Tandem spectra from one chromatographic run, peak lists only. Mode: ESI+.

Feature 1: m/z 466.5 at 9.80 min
over 25%: m/z 466.5
5 to 25%: m/z 466.8 466.3
up to 5%: m/z 466.6 466.4 425.6 422.9 363.0 293.2 284.3 271.2 242.3 242.3 239.1 214.3 184.9 181.1 132.1

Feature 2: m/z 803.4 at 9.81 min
over 25%: m/z 413.3
5 to 25%: m/z 702.9 618.9 528.3 522.6 459.2 414.3 414.0 413.2 362.9 362.9 302.2 284.8 249.1 227.0 223.2 201.0 159.0

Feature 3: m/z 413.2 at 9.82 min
over 25%: m/z 413.3
5 to 25%: m/z 411.5 411.3 410.5
up to 5%: m/z 413.0 393.3 389.2 377.4 371.2 357.8 343.2 343.1 329.2 253.0 249.4 214.2 183.0 134.1

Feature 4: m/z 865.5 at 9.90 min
over 25%: m/z 865.6 227.0
5 to 25%: m/z 861.7 693.9 660.8 659.9 592.8 563.5 531.3 522.6 480.6 469.3 456.8 454.8 353.9 242.9 182.7 159.0

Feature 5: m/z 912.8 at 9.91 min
over 25%: m/z 523.6 522.6 227.0
5 to 25%: m/z 910.6 909.6 677.3 608.9 447.9 374.9 337.2 336.9 276.0 266.0 246.5 232.9 203.1 175.0 132.4

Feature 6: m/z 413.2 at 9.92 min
over 25%: m/z 413.3
5 to 25%: m/z 411.5 410.5
up to 5%: m/z 413.5 413.4 411.3 403.6 371.2 364.3 344.3 332.4 320.3 242.6 236.9 227.0 169.1 159.0 135.7

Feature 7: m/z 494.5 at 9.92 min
over 25%: m/z 494.6
up to 5%: m/z 494.9 494.5 492.5 491.3 461.4 408.6 377.0 362.9 304.3 293.0 270.3 269.3 242.3 241.0 226.9 53.8 46.3

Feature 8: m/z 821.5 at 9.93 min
over 25%: m/z 821.6
5 to 25%: m/z 819.7 813.0 686.7 686.4 649.9 649.1 552.3 494.6 431.2 430.9 429.2 429.2 280.9 244.0 239.4 227.0 159.0

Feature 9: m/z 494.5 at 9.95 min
over 25%: m/z 494.6
5 to 25%: m/z 227.0
up to 5%: m/z 494.9 494.5 494.1 492.6 491.4 468.8 435.5 426.3 426.1 413.3 362.9 326.5 270.3 242.3 159.0 138.1

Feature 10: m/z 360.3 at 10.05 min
over 25%: m/z 360.3
5 to 25%: m/z 320.3 227.0 159.0 131.4

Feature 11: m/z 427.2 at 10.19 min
over 25%: m/z 427.3 226.9
5 to 25%: m/z 427.2 425.5 425.3 424.8 424.5 401.7 390.7 311.3 293.1 288.9 190.9 177.0 159.0 118.1 103.0 62.0

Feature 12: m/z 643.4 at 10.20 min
over 25%: m/z 643.5
5 to 25%: m/z 640.9 573.4 532.7 515.3 505.1 442.9 363.1 302.1 288.9 287.3 285.3 283.3 263.2 238.2 227.0 157.0 147.8

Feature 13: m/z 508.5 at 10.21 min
over 25%: m/z 508.6
5 to 25%: m/z 227.0
up to 5%: m/z 508.4 506.6 506.3 505.8 504.2 503.3 447.8 439.1 428.3 415.8 371.2 317.3 270.3 254.3 220.9 175.1

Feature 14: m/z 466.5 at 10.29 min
over 25%: m/z 466.5
5 to 25%: m/z 466.8 466.6 427.3 242.3 226.9
up to 5%: m/z 466.3 464.8 463.8 362.9 358.2 356.0 266.0 244.8 235.2 199.1 184.9 161.0

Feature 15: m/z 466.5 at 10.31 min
over 25%: m/z 466.5
5 to 25%: m/z 466.8 466.3 427.3
up to 5%: m/z 464.9 437.2 429.5 429.3 327.6 326.7 301.2 297.3 276.0 270.3 266.0 202.3 196.8 187.0

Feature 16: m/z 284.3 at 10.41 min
over 25%: m/z 284.3
5 to 25%: m/z 284.2 243.9
up to 5%: m/z 255.1 253.8 243.1 235.9 219.0 199.3 191.1 169.7 163.3 152.2 145.2 141.2 127.1 65.6 45.5

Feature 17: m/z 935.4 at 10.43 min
over 25%: m/z 935.5
5 to 25%: m/z 660.8 638.3 634.9 581.3 580.3 579.3 552.2 551.3 534.3 534.2 506.3 504.3 503.2 448.2 424.2 320.9 227.0

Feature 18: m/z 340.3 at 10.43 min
over 25%: m/z 340.4
5 to 25%: m/z 339.9 338.3 279.5 271.1 268.3 205.0 187.2 172.2 102.1
up to 5%: m/z 340.2 335.6

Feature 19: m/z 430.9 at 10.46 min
over 25%: m/z 227.0 159.0
5 to 25%: m/z 431.0 429.3 429.2 428.3 388.9 386.3 362.9 320.9 316.2 311.3 306.9 228.0 161.5 157.0 109.7 109.1

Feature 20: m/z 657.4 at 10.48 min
over 25%: m/z 657.5
up to 5%: m/z 641.4 546.3 523.8 501.3 456.8 439.2 430.9 358.2 320.9 265.1 252.9 240.1 235.1 227.0 201.0 194.1 185.1

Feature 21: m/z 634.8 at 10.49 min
over 25%: m/z 430.9 362.9 227.0
5 to 25%: m/z 634.9 634.5 632.5 617.5 600.4 506.3 500.9 496.9 372.2 280.2 279.2 262.2 228.0 160.8 159.0

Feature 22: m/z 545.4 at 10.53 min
over 25%: m/z 545.4
5 to 25%: m/z 545.6 543.4 542.4 538.1 510.8 510.3 503.5 294.2 293.2 238.9 227.0
up to 5%: m/z 543.3 542.3 464.3 443.3 308.9 236.2

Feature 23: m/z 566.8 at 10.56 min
over 25%: m/z 430.9 362.9 315.2 227.0
5 to 25%: m/z 566.6 564.6 520.6 510.7 498.9 431.9 298.9 298.3 297.2 294.9 252.9 226.6 224.0 159.0

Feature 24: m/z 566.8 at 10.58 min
over 25%: m/z 430.9 362.9 294.9 227.0 159.0
5 to 25%: m/z 566.8 566.6 564.6 506.6 498.9 496.3 447.9 431.9 316.2 315.2 296.9 295.9 269.3

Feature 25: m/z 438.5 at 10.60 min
over 25%: m/z 438.5
up to 5%: m/z 438.8 438.2 412.8 399.1 372.2 371.2 368.9 362.1 325.2 321.9 320.9 315.2 292.6 242.3 179.9 159.0 150.7

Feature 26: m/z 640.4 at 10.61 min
over 25%: m/z 640.4 227.0
5 to 25%: m/z 640.7 620.7 569.3 544.7 544.6 507.2 500.9 499.7 437.2 430.9 362.9 301.2 224.1 216.9 173.1 91.0

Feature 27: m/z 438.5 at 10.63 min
over 25%: m/z 438.5
5 to 25%: m/z 371.2
up to 5%: m/z 438.2 399.2 373.2 372.2 312.7 306.9 301.8 300.0 285.6 249.1 242.3 214.2 207.4 186.9 186.2 150.1

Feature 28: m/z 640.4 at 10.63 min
over 25%: m/z 640.4
5 to 25%: m/z 640.6 640.5 640.1 640.1 638.7 638.6 638.4 629.9 608.9 585.5 445.9 362.9 306.9 283.3 244.0 227.0 135.1

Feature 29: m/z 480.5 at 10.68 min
over 25%: m/z 480.6
5 to 25%: m/z 442.3 441.3 227.0
up to 5%: m/z 478.3 478.2 477.4 473.4 464.8 433.8 421.2 413.2 377.5 345.1 343.1 284.3 228.3 206.0

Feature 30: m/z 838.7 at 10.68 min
over 25%: m/z 702.9 566.9 430.9 226.9
5 to 25%: m/z 838.6 770.9 704.9 634.9 538.8 510.6 498.9 494.6 483.3 426.5 362.9 354.1 242.9 229.0

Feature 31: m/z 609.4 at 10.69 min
over 25%: m/z 609.5
5 to 25%: m/z 607.4 606.7 606.0 594.3 511.3 481.4 447.9 404.9 336.9 318.9 273.1 227.0 201.0 161.0
up to 5%: m/z 609.4 524.4 496.3

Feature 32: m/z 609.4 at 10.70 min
over 25%: m/z 609.5
5 to 25%: m/z 609.6 609.4 593.4 541.4 371.2 363.0 339.2 339.0 310.3 285.3 283.3 230.9 227.0 221.4 214.7 199.0 109.1

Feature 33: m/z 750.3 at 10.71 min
over 25%: m/z 711.4 710.4 709.4
5 to 25%: m/z 750.5 750.4 747.9 746.8 713.4 712.4 711.2 701.2 693.4 616.4 515.9 498.9 430.9 406.7 227.0

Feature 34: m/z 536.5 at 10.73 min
over 25%: m/z 536.6 536.6
5 to 25%: m/z 534.4 533.8 533.4 530.4 471.8 453.8 391.4 362.9 336.9 284.3 266.0 239.9 223.1 198.9 143.0 129.0

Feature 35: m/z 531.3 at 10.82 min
over 25%: m/z 531.5 531.4 227.0
5 to 25%: m/z 529.4 159.0
up to 5%: m/z 529.8 528.6 528.6 500.3 496.3 417.2 362.9 266.2 265.2 243.9 242.9 95.1 91.0

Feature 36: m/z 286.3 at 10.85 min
over 25%: m/z 286.3
5 to 25%: m/z 284.3 284.3
up to 5%: m/z 282.3 273.9 273.4 236.2 227.0 226.8 214.1 179.3 160.1 153.1 127.1 113.1 108.4 97.1 97.1

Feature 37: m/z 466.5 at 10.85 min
over 25%: m/z 466.5
5 to 25%: m/z 466.3 464.3 462.6 458.3 425.2 399.2 352.7 333.9 310.9 242.9 229.0 226.9 214.3 169.2 167.2 159.0 133.7

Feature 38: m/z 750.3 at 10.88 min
over 25%: m/z 711.4 710.4 709.4
5 to 25%: m/z 713.4 712.4 227.0
up to 5%: m/z 693.4

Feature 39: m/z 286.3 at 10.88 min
over 25%: m/z 286.3
5 to 25%: m/z 286.2 284.3 284.3 269.3 261.9 249.7 220.9 217.6 187.2 185.1 157.0 109.1 108.2 97.1

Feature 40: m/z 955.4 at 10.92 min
over 25%: m/z 955.6 522.6 227.0
5 to 25%: m/z 938.5 687.3 627.3 585.2 573.2 572.2 571.2 558.2 542.2 541.2 540.2 510.2 430.9 362.9 159.0

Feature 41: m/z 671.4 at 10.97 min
over 25%: m/z 671.5
5 to 25%: m/z 669.5 515.3 226.9
up to 5%: m/z 669.6 640.9 640.4 585.4 515.4 491.5 468.8 451.3 363.9 311.3 214.1 163.1 159.0 59.6

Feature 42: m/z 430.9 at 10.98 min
over 25%: m/z 227.0 159.0
5 to 25%: m/z 431.2 428.7 428.3 428.2 390.4 365.0 363.0 362.9 320.9 295.9 294.9 229.0 184.9 184.8 146.1 91.0

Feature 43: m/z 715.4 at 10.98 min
over 25%: m/z 715.5
5 to 25%: m/z 715.4 712.4 616.5 559.4 522.6 519.1 447.9 442.9 430.9 395.0 362.9 322.9 320.9 272.2 227.0 201.0 135.1

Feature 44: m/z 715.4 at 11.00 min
over 25%: m/z 715.5
5 to 25%: m/z 715.5 644.3 581.4 559.4 537.3 499.9 433.4 432.4 363.8 272.2 252.9 242.9 227.0 221.1 159.0 147.6 85.1

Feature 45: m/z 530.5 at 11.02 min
over 25%: m/z 530.5
5 to 25%: m/z 528.5 306.9 227.0
up to 5%: m/z 527.4 463.2 462.2 451.8 430.9 399.4 362.9 330.3 252.9 245.1 243.9 212.8 196.1 159.0

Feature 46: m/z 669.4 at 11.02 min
over 25%: m/z 669.5
5 to 25%: m/z 667.0 566.9 537.6 430.9 362.9 361.3 311.3 233.2 227.0 159.0 91.0 54.9
up to 5%: m/z 667.1 640.9 294.9 266.0 200.5

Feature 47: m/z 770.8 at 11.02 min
over 25%: m/z 498.9 430.9 227.0
5 to 25%: m/z 634.9 566.9 542.9 499.9 493.0 431.9 402.9 362.9 295.9 294.9 263.1 228.0 159.0 147.1 69.6

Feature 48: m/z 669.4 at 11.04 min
over 25%: m/z 669.5
5 to 25%: m/z 498.9 430.9 362.9 227.0
up to 5%: m/z 667.6 667.5 667.5 667.0 666.4 634.9 566.9 530.9 515.3 363.9 159.0 156.3 124.8

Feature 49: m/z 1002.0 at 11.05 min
over 25%: m/z 495.6 494.6 227.0
5 to 25%: m/z 896.5 751.8 702.9 566.9 530.5 522.6 509.2 508.5 498.6 496.6 493.0 366.0 362.9 360.9 320.9

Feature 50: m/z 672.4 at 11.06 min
over 25%: m/z 672.5 670.5 670.0 669.5
5 to 25%: m/z 669.7 252.9
up to 5%: m/z 670.4 640.4 627.3 608.9 606.3 537.1 401.9 283.3 227.0 137.0 136.1 96.5

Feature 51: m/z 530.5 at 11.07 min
over 25%: m/z 530.5 227.0
5 to 25%: m/z 159.0
up to 5%: m/z 530.6 528.5 527.3 526.8 498.9 463.4 461.0 397.8 362.9 185.1 174.9 172.1 145.7 92.2 48.9

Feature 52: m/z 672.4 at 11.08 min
over 25%: m/z 670.5 670.0 669.5
5 to 25%: m/z 672.5 362.9 227.0 159.0
up to 5%: m/z 669.6 669.1 637.4 536.8 529.3 516.3 430.9 386.4 253.2 153.1 123.9

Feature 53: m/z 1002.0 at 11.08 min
over 25%: m/z 495.6 494.6 226.9
5 to 25%: m/z 999.7 864.8 570.4 566.9 523.6 523.4 522.6 498.9 496.6 488.3 388.8 362.9 242.9 222.2 184.9

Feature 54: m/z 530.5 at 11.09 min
over 25%: m/z 530.5
5 to 25%: m/z 528.5 227.0
up to 5%: m/z 530.4 522.8 500.5 499.3 496.3 492.8 430.9 405.5 352.8 321.3 277.2 196.1 172.9 159.0 69.3

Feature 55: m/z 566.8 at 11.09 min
over 25%: m/z 430.9 362.9 227.0 159.0
5 to 25%: m/z 566.6 566.6 496.9 469.3 466.5 317.9 294.9 282.3 268.3 228.0 226.9 196.1 127.0 111.1

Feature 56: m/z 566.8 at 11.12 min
over 25%: m/z 430.9 362.9 227.0 159.0
5 to 25%: m/z 566.6 566.6 564.6 564.4 544.3 510.6 432.9 364.9 363.9 295.0 294.9 285.3 228.0 203.0

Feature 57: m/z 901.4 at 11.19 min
over 25%: m/z 901.5 226.9
5 to 25%: m/z 885.5 884.5 883.5 851.5 838.8 634.9 566.9 503.2 430.9 362.9 159.0
up to 5%: m/z 898.6 824.5 823.5 498.9 294.9

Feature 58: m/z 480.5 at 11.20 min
over 25%: m/z 480.5
5 to 25%: m/z 480.4 480.3 480.2 478.5 478.5 442.3 397.8 345.2 296.3 284.3 274.9 264.1 256.3 254.3 242.3 226.9 211.3

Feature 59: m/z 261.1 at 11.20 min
over 25%: m/z 261.1
5 to 25%: m/z 261.0 259.1 248.1 189.0 116.7

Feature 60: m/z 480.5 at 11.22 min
over 25%: m/z 480.6
5 to 25%: m/z 478.5 465.5 453.4 448.3 399.2 385.2 371.2 353.9 351.7 324.2 256.3 243.9 228.2 227.0 184.9 142.9 108.0

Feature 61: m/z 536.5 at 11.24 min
over 25%: m/z 536.6
5 to 25%: m/z 534.6
up to 5%: m/z 533.5 533.4 533.3 510.6 494.5 492.6 471.8 369.2 336.9 333.2 317.9 284.3 227.0 133.1 60.1 48.0

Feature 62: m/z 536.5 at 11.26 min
over 25%: m/z 536.6
5 to 25%: m/z 284.3
up to 5%: m/z 536.7 534.6 534.4 534.3 533.3 504.8 480.1 469.3 430.9 425.3 284.3 282.3 279.2 270.3 266.0 227.0

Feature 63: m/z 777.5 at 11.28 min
over 25%: m/z 777.5
5 to 25%: m/z 775.6 775.4 774.9 774.4 773.4 724.0 572.2 523.6 498.9 494.6 369.0 306.9 301.2 243.9 226.9 159.0 148.1

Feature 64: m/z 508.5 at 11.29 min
over 25%: m/z 508.5
5 to 25%: m/z 439.1 284.3 256.3
up to 5%: m/z 506.8 506.6 474.3 442.1 393.8 371.2 294.2 270.3 252.9 251.0 250.3 240.3 227.0 148.8

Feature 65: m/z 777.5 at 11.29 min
over 25%: m/z 777.5 775.9 774.9 227.0
5 to 25%: m/z 774.4 773.4 566.9 525.3 522.6 522.6 494.6 472.9 430.9 417.0 371.2 237.1 227.2 159.0

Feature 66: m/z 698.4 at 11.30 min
over 25%: m/z 698.5 430.9 227.0
5 to 25%: m/z 696.5 696.0 602.5 566.9 516.9 506.8 498.9 490.9 362.9 294.9 243.9 159.0 136.2 119.5 87.0

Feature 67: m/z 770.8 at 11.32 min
over 25%: m/z 498.9 430.9 227.0
5 to 25%: m/z 770.9 702.8 634.9 566.9 473.1 439.1 431.9 425.4 417.0 362.9 228.2 228.0 206.9 159.0 115.4

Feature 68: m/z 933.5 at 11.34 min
over 25%: m/z 933.6 931.6 517.3 503.2 227.0
5 to 25%: m/z 702.9 634.9 621.3 551.3 535.3 534.3 519.3 504.2 502.2 498.9 430.9 294.9 159.0

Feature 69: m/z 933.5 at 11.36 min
over 25%: m/z 933.6 931.6 551.3 517.3 503.2 227.0
5 to 25%: m/z 845.6 844.5 660.8 621.3 604.3 535.3 534.3 518.3 504.2 430.9 362.9 320.9

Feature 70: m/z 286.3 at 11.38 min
over 25%: m/z 286.3
5 to 25%: m/z 268.3 268.3 263.9 240.3 233.1 217.9 216.9 213.3 186.4 183.2 148.9 145.6 135.1 111.6 101.1 101.0 91.9

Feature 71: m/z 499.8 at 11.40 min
over 25%: m/z 496.6 362.9 227.0
5 to 25%: m/z 497.6 497.6 497.3 497.3 496.3 433.0 430.9 294.0 235.1 228.0 184.9 159.0 159.0 155.1 98.5

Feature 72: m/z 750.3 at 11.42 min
over 25%: m/z 712.4 711.4 710.4 709.4
5 to 25%: m/z 747.9 746.8 711.5 695.3 693.4 498.9 227.0
up to 5%: m/z 750.5 695.9 503.8 367.1 333.1 273.2 200.9

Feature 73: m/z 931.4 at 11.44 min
over 25%: m/z 931.6 551.3 503.2
5 to 25%: m/z 900.5 899.5 872.5 846.6 846.5 844.5 693.3 659.3 552.3 517.3 504.2 494.6 362.9 320.9 227.0

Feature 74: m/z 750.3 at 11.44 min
over 25%: m/z 712.4 711.4 710.4 709.4
5 to 25%: m/z 750.4 747.8 721.5 713.4 696.4 695.3 693.4 227.0
up to 5%: m/z 748.5 747.6 711.2 494.6 379.9 183.1

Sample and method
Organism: Cyanobacteria
MS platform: maXis
Preparation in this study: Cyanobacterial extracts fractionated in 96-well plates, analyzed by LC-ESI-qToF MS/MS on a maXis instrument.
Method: LC-ESI-qToF MS/MS, maXis
Study: Cyanobacteria
